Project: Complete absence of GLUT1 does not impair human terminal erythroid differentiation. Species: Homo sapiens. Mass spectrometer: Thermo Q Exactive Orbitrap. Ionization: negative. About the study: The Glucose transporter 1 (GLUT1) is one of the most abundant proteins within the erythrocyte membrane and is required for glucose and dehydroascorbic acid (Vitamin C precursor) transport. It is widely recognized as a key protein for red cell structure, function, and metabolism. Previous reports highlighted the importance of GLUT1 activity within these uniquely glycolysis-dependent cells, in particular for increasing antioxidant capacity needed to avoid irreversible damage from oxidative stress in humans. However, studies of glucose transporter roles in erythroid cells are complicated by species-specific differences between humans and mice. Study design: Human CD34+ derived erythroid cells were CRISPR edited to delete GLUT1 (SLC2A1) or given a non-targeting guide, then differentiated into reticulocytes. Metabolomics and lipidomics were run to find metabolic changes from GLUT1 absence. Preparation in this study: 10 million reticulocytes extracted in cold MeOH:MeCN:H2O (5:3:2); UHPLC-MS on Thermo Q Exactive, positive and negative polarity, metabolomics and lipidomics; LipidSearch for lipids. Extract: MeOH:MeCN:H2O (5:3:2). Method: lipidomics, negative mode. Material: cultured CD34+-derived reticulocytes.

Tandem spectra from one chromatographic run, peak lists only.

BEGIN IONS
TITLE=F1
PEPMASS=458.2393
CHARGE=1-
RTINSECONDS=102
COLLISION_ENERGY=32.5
61.987 100
END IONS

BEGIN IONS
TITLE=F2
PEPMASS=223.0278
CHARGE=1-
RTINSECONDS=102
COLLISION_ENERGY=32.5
223.028 100
140.821 4
92.100 7
86.907 4
74.989 4
61.987 4
59.012 4
52.912 3
END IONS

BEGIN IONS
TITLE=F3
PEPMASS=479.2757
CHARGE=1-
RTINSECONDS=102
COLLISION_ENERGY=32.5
380.684 5
291.426 5
123.429 5
92.102 7
85.306 5
83.024 100
82.347 5
80.396 5
69.188 4
END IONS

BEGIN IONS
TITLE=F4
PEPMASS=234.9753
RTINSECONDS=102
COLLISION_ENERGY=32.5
207.951 5
59.012 100
END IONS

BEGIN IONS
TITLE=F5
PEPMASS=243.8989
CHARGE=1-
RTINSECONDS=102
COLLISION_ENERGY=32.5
243.899 16
197.906 36
115.919 6
92.103 7
61.987 100
END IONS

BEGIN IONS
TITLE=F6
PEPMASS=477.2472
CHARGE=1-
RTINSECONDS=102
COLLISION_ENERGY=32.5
426.951 5
395.244 95
299.164 10
277.181 25
217.057 11
206.969 4
177.076 13
135.065 12
92.103 6
59.012 100
END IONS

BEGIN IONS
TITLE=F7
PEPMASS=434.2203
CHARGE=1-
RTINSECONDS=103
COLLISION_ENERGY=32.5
191.027 60
164.073 56
92.102 100
92.098 69
62.056 52
59.013 73
END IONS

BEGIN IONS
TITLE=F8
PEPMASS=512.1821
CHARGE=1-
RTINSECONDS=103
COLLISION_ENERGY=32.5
452.162 100
377.090 46
331.653 46
146.095 42
130.944 44
123.868 39
109.923 39
92.104 49
92.098 64
END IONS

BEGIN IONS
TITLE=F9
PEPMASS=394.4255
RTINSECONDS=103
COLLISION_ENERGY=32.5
258.158 100
257.155 30
231.174 6
123.005 5
65.973 4
64.057 4
END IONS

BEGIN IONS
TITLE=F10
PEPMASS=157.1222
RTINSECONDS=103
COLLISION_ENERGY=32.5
157.122 100
139.076 2
114.933 3
113.925 20
113.096 4
98.938 6
92.099 2
59.012 17
END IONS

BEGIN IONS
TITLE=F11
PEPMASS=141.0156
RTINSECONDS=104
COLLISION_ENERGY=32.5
59.012 100
END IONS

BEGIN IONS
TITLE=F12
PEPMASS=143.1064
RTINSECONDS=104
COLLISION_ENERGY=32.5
143.107 100
139.845 2
125.060 3
115.919 6
99.080 5
85.003 18
83.049 3
59.012 4
END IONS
